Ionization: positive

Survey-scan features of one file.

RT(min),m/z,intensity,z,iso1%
2.88,112.958,1.0e1,-,-
2.88,115.960,9.9e0,-,-
2.88,143.043,5.2e0,-,-
2.93,360.203,1.2e1,-,-
2.93,110.020,8.1e0,-,-
2.93,319.131,4.3e1,-,-
2.93,342.207,4.1e1,-,-
2.94,102.089,1.2e1,-,-
2.95,143.966,8.1e0,-,-
2.97,186.954,2.6e1,-,-
2.97,112.962,1.3e1,-,-
2.97,110.017,9.2e0,-,-
2.98,141.959,4.8e1,-,-
2.98,117.940,6.1e0,-,-
3.00,111.985,1.1e1,-,-
3.00,159.960,7.1e0,-,-
3.01,499.099,9.1e0,-,-
3.02,182.975,1.0e1,-,-
3.04,143.040,7.1e0,-,-
3.05,129.949,5.1e0,-,-
3.07,158.002,3.0e1,-,-
3.09,231.167,3.8e1,-,-
3.09,186.958,2.2e1,-,-
3.09,102.094,1.5e1,-,-
3.09,111.020,2.6e1,-,-
3.09,110.018,1.0e1,-,-
3.09,120.023,5.1e0,-,-
3.11,112.958,1.1e1,-,-
3.12,229.154,3.7e1,-,-
3.12,139.023,6.6e0,-,-
3.13,116.070,1.0e1,-,-
3.14,100.510,1.4e1,-,-
3.15,186.962,2.3e1,-,-
3.16,700.151,3.6e1,-,-
3.16,130.006,1.5e1,-,-
3.16,111.981,1.2e1,-,-
3.18,102.015,1.3e1,-,-
3.18,143.959,5.1e0,-,-
3.20,111.023,1.8e1,-,-
3.20,130.066,1.1e1,-,-
3.21,146.059,2.7e1,-,-
3.21,192.064,2.3e1,-,-
3.21,209.092,1.5e1,-,-
3.21,144.079,5.1e0,-,-
3.22,141.959,5.4e1,1,11
3.22,139.035,6.1e0,-,-
3.22,126.955,5.1e0,-,-
3.23,307.170,4.8e1,-,-
3.24,411.074,1.9e1,-,-
3.24,304.184,6.1e0,-,-
3.25,207.063,1.8e1,-,-
3.26,145.932,1.0e1,-,-
3.26,182.977,1.0e1,-,-
3.27,111.979,1.3e1,-,-
3.27,139.028,9.0e0,-,-
3.27,117.934,8.1e0,-,-
3.28,102.009,1.3e1,-,-
3.29,110.016,1.0e1,-,-
3.30,112.015,1.0e1,-,-
3.31,143.031,6.1e0,-,-
3.31,102.014,1.4e1,-,-
3.32,102.090,1.3e1,-,-
3.33,186.955,2.3e1,-,-
3.33,130.011,1.3e1,-,-
3.34,117.955,1.2e1,-,-
3.36,265.149,2.6e1,-,-
3.36,111.018,2.4e1,-,-
3.36,209.153,1.5e1,-,-
3.36,114.971,1.3e1,-,-
3.36,419.121,8.1e0,-,-
3.37,263.145,1.1e1,-,-
3.38,128.952,4.5e1,-,-
3.38,111.987,1.4e1,-,-
3.38,112.961,1.0e1,-,-
3.40,190.048,1.4e1,-,-
3.42,100.509,9.1e0,-,-
3.42,171.995,9.1e0,-,-
3.43,112.012,1.4e1,-,-
3.44,157.038,5.1e0,-,-
3.45,147.046,2.2e1,-,-
3.46,145.932,1.0e1,-,-
3.46,116.975,8.1e0,-,-
3.47,169.970,1.0e1,-,-
3.50,130.967,4.9e1,-,-
3.50,143.037,5.1e0,-,-
3.50,171.992,5.1e0,-,-
3.51,583.164,1.6e1,-,-
3.51,584.153,8.1e0,-,-
3.51,179.058,6.1e0,-,-
3.52,611.160,3.4e1,-,-
3.52,143.962,8.1e0,-,-
3.53,259.108,1.7e1,-,-
3.53,114.971,1.1e1,-,-
3.53,130.011,1.1e1,-,-
3.56,127.075,2.7e1,-,-
3.56,102.092,1.1e1,-,-
3.57,457.104,1.1e1,-,-
3.57,111.984,1.1e1,-,-
3.58,111.980,1.0e1,-,-
3.59,186.957,3.3e1,-,-
3.59,102.086,1.3e1,-,-
3.60,147.036,9.8e0,-,-
3.62,1161.284,4.1e1,-,-
3.63,579.122,3.9e1,-,-
3.63,603.119,2.5e1,-,-
3.63,112.014,1.4e1,-,-
3.63,682.065,9.8e0,-,-
3.64,145.932,1.2e1,-,-
3.64,102.014,1.2e1,-,-
3.64,130.006,1.5e1,-,-
3.66,177.056,4.5e1,-,-
3.67,128.950,4.4e1,-,-
3.68,727.195,1.7e1,-,-
3.68,112.962,1.0e1,-,-
3.69,467.112,1.8e1,-,-
3.69,112.018,1.2e1,-,-
3.69,155.003,1.2e1,-,-
3.70,100.504,5.1e0,-,-
3.71,263.139,1.3e1,-,-
3.72,621.201,8.1e0,-,-
3.75,186.958,3.0e1,-,-
3.75,114.969,1.4e1,-,-
3.75,143.961,7.9e0,-,-
3.76,667.853,1.4e1,-,-
3.76,102.090,1.0e1,-,-
3.76,145.927,9.1e0,-,-
3.77,128.949,5.0e1,-,-
3.77,154.993,1.6e1,-,-
3.77,169.974,1.0e1,-,-
3.78,111.020,2.8e1,-,-
3.79,265.154,3.8e1,-,-
3.80,743.197,1.6e1,-,-
3.81,1742.402,3.6e1,-,-
3.81,924.619,2.0e1,-,-
3.81,619.090,1.9e1,-,-
3.81,423.167,1.9e1,-,-
3.81,724.044,1.7e1,-,-
3.81,1219.201,1.2e1,-,-
3.81,139.968,6.1e0,-,-
3.81,603.133,5.1e1,-,-
3.81,680.062,5.0e1,-,-
3.81,614.129,4.2e1,-,-
3.81,629.128,1.4e1,-,-
3.82,681.065,4.5e1,-,-
3.83,130.008,1.6e1,-,-
3.83,114.968,1.4e1,-,-
3.84,102.014,1.4e1,-,-
3.85,102.086,1.1e1,-,-
3.86,112.013,1.2e1,-,-
3.88,141.959,4.2e1,-,-
3.88,600.092,2.2e1,-,-
3.89,708.043,1.2e1,-,-
3.89,154.996,1.1e1,-,-
3.90,159.966,9.0e0,-,-
3.91,186.956,2.4e1,-,-
3.91,328.033,1.7e1,-,-
3.92,111.983,1.2e1,-,-
3.92,725.074,6.1e0,-,-
3.93,209.151,3.4e1,-,-
3.94,406.156,9.1e0,-,-
3.94,617.122,8.1e0,-,-
3.96,115.959,1.2e1,-,-
3.97,141.957,4.0e1,-,-
3.97,787.185,1.3e1,-,-
3.98,757.219,2.7e1,-,-
3.98,422.158,1.8e1,-,-
3.99,291.173,2.4e1,-,-
4.00,110.018,1.2e1,-,-
4.02,435.968,2.8e1,-,-
4.02,432.000,2.2e1,-,-
4.02,112.958,1.2e1,-,-
4.02,114.966,9.1e0,-,-
4.03,111.018,3.1e1,-,-
4.03,613.140,1.7e1,-,-
4.03,442.127,1.6e1,-,-
4.03,169.976,1.0e1,-,-
4.03,130.969,4.4e1,-,-
4.03,209.154,3.9e1,-,-
4.03,353.042,3.3e1,-,-
4.03,186.952,2.2e1,-,-
4.03,432.258,1.0e1,-,-
4.03,159.972,9.0e0,-,-
4.04,128.951,4.4e1,-,-
4.04,653.304,3.3e1,-,-
4.05,112.013,1.2e1,-,-
4.06,452.233,1.9e1,-,-
4.06,102.012,1.0e1,-,-
4.07,666.073,1.6e1,-,-
4.07,583.096,1.5e1,-,-
4.07,708.048,1.5e1,-,-
4.07,585.118,8.1e0,-,-
4.08,330.547,3.5e1,-,-
4.08,1748.342,3.2e1,-,-
4.08,620.079,2.2e1,-,-
4.08,956.097,4.5e1,-,-
4.08,115.965,1.2e1,-,-
4.09,727.208,4.9e1,-,-
4.11,730.042,5.4e1,-,-
4.11,701.083,1.5e1,-,-
4.11,1069.123,1.1e1,-,-
4.12,293.066,1.9e1,-,-
4.13,111.984,1.6e1,-,-
4.13,112.964,1.0e1,-,-
4.13,151.035,3.2e1,-,-
4.13,613.142,1.1e1,-,-
4.13,139.021,7.1e0,-,-
4.14,169.975,1.2e1,-,-
4.16,102.015,1.2e1,-,-
4.16,130.004,9.8e0,-,-
4.17,619.064,4.5e1,1,57
4.17,1183.203,3.9e1,-,-
4.17,330.546,3.3e1,-,-
4.17,591.601,2.5e1,-,-
4.17,592.599,2.3e1,-,-
4.17,331.545,1.2e1,-,-
4.18,110.019,1.5e1,-,-
4.19,128.952,3.4e1,-,-
4.19,581.146,1.3e1,-,-
4.19,172.000,7.5e0,-,-
4.19,112.014,1.3e1,-,-
4.19,335.118,1.0e1,-,-
4.20,158.006,2.7e1,-,-
4.21,102.011,1.7e1,-,-
4.22,484.224,1.3e1,-,-
4.22,130.008,1.3e1,-,-
4.23,598.167,1.7e1,-,-
4.23,102.089,1.5e1,-,-
4.23,114.968,1.2e1,-,-
4.25,128.953,4.5e1,-,-
4.25,158.000,2.2e1,-,-
4.25,145.929,1.9e1,-,-
4.25,171.998,7.1e0,-,-
4.26,141.960,4.7e1,-,-
4.26,100.504,7.3e0,-,-
4.29,651.078,2.1e1,-,-
4.30,738.068,1.2e1,-,-
4.31,325.039,1.7e1,-,-
4.31,582.126,7.1e0,-,-
4.32,141.963,4.1e1,-,-
4.33,537.211,5.1e0,-,-
4.34,337.066,6.1e0,-,-
4.35,111.983,1.4e1,-,-
4.35,100.505,1.2e1,-,-
4.35,139.026,7.0e0,-,-
4.37,130.011,1.6e1,-,-
4.38,608.952,9.1e0,-,-
4.39,566.164,2.6e1,-,-
4.39,105.035,2.2e1,-,-
4.40,158.000,2.4e1,-,-
4.41,197.079,2.5e1,-,-
4.41,577.152,2.1e1,-,-
4.41,143.964,1.2e1,-,-
4.41,139.996,6.3e0,-,-
4.42,110.018,1.3e1,-,-
4.42,115.971,9.1e0,-,-
4.42,773.155,8.1e0,-,-
4.43,647.149,3.6e1,-,-
4.43,819.183,3.5e1,-,-
4.43,182.961,6.1e0,-,-
4.44,790.195,5.2e1,-,-
4.44,623.117,1.9e1,-,-
4.44,313.913,7.1e0,-,-
4.45,130.007,1.4e1,-,-
4.46,537.151,3.2e1,-,-
4.46,128.949,3.7e1,-,-
4.46,102.089,1.2e1,-,-
4.48,158.004,3.4e1,-,-
4.49,579.164,3.9e1,-,-
4.49,111.981,1.6e1,-,-
4.49,143.040,9.1e0,-,-
4.52,514.901,1.2e1,-,-
4.52,801.218,3.2e1,-,-
4.53,772.216,9.1e0,-,-
4.54,715.121,4.3e1,-,-
4.55,145.933,1.3e1,-,-
4.55,102.092,6.1e0,-,-
4.56,596.164,4.7e1,-,-
4.57,117.961,7.1e0,-,-
4.57,143.958,1.1e1,-,-
4.60,158.003,3.0e1,-,-
4.61,114.975,9.1e0,-,-
4.63,130.969,5.3e1,-,-
4.64,611.154,1.7e1,-,-
4.64,112.967,8.8e0,-,-
4.65,102.016,2.0e1,-,-
4.65,139.993,9.1e0,-,-
4.66,159.965,9.1e0,-,-
4.67,468.237,4.3e1,-,-
4.67,137.060,2.7e1,-,-
4.67,539.217,1.5e1,-,-
4.68,787.195,3.5e1,-,-
4.68,789.209,7.1e0,-,-
4.69,112.018,2.2e1,-,-
4.70,165.051,4.4e1,-,-
4.70,303.050,1.8e1,-,-
4.70,589.196,7.1e0,-,-
4.77,339.068,4.2e1,-,-
4.77,625.156,1.0e1,-,-
4.77,171.149,6.1e0,-,-
4.78,100.506,1.1e1,-,-
4.79,130.007,1.5e1,-,-
4.79,481.115,1.1e1,-,-
4.79,626.290,5.1e0,-,-
4.79,321.059,4.6e1,-,-
4.79,154.992,1.4e1,-,-
4.79,102.091,1.1e1,-,-
4.80,117.944,9.1e0,-,-
4.82,115.967,1.3e1,-,-
4.82,169.973,9.5e0,-,-
4.83,114.972,1.2e1,-,-
4.83,394.198,6.1e0,-,-
4.84,128.949,3.4e1,-,-
4.84,207.064,2.0e1,-,-
4.84,758.005,8.1e0,-,-
4.85,577.152,4.7e1,-,-
4.85,375.001,4.2e1,-,-
4.85,186.956,2.8e1,-,-
4.85,678.069,1.7e1,-,-
4.85,143.964,7.1e0,-,-
4.86,595.158,4.2e1,-,-
4.86,823.203,3.3e1,-,-
4.86,1624.326,1.5e1,-,-
4.86,102.016,1.4e1,-,-
4.88,795.110,3.9e1,-,-
4.88,763.185,2.6e1,-,-
4.88,1566.341,1.3e1,-,-
4.88,565.143,1.2e1,-,-
4.88,154.960,7.6e0,-,-
4.89,785.175,2.4e1,-,-
4.89,797.100,1.4e1,-,-
4.90,595.162,4.2e1,-,-
4.90,413.061,2.7e1,-,-
4.90,186.952,2.5e1,-,-
4.90,110.016,1.5e1,-,-
4.90,479.102,8.1e0,-,-
4.91,770.188,2.2e1,-,-
4.92,385.121,5.3e1,-,-
4.92,347.073,4.8e1,-,-
4.95,141.960,4.8e1,-,-
4.95,143.961,8.1e0,-,-
4.96,515.159,5.0e1,-,-
4.96,169.971,1.2e1,-,-
4.97,112.961,1.4e1,-,-
4.99,182.185,4.7e1,-,-
5.01,128.950,4.4e1,-,-
5.01,700.179,2.8e1,-,-
5.01,115.964,1.5e1,-,-
5.03,594.250,1.3e1,-,-
5.03,156.968,9.1e0,-,-
5.04,159.964,1.5e1,-,-
5.04,102.010,1.2e1,-,-
5.05,565.153,2.0e1,-,-
5.05,171.998,1.1e1,-,-
5.05,112.955,1.0e1,-,-
5.06,702.176,1.4e1,-,-
5.06,772.210,1.3e1,-,-
5.06,117.937,1.1e1,-,-
5.07,655.180,4.2e1,1,29
5.07,114.967,1.1e1,-,-
5.07,100.507,1.3e1,-,-
5.08,111.982,1.7e1,-,-
5.08,145.927,1.4e1,-,-
5.09,102.014,1.4e1,-,-
5.11,182.185,7.1e0,-,-
5.11,111.518,6.1e0,-,-
5.12,127.035,6.1e0,-,-
5.12,154.992,1.9e1,-,-
5.13,141.960,4.9e1,-,-
5.13,552.247,1.3e1,-,-
5.14,569.191,2.6e1,-,-
5.14,351.072,2.2e1,-,-
5.14,143.048,1.0e1,-,-
5.15,479.102,5.1e0,-,-
5.16,595.165,5.1e1,-,-
5.16,317.029,3.9e1,-,-
5.16,158.003,3.5e1,-,-
5.16,803.225,1.4e1,-,-
5.17,139.967,7.1e0,-,-
5.17,147.043,6.7e0,-,-
5.17,165.982,6.1e0,-,-
5.18,112.015,1.9e1,-,-
5.18,112.961,1.4e1,-,-
5.18,130.009,1.8e1,-,-
5.18,142.957,6.1e0,-,-
5.19,115.965,1.7e1,-,-
5.22,111.981,2.0e1,-,-
5.23,141.958,5.0e1,-,-
5.23,110.017,1.7e1,-,-
5.23,801.216,8.1e0,-,-
5.23,209.154,2.7e1,-,-
5.24,128.951,5.2e1,-,-
5.24,117.933,8.1e0,-,-
5.25,263.975,1.7e1,-,-
5.25,123.044,8.1e0,-,-
5.26,105.034,2.5e1,-,-
5.26,112.018,1.5e1,-,-
5.26,247.978,1.1e1,-,-
5.26,117.959,5.1e0,-,-
5.28,858.159,1.1e1,-,-
5.29,182.985,1.3e1,-,-
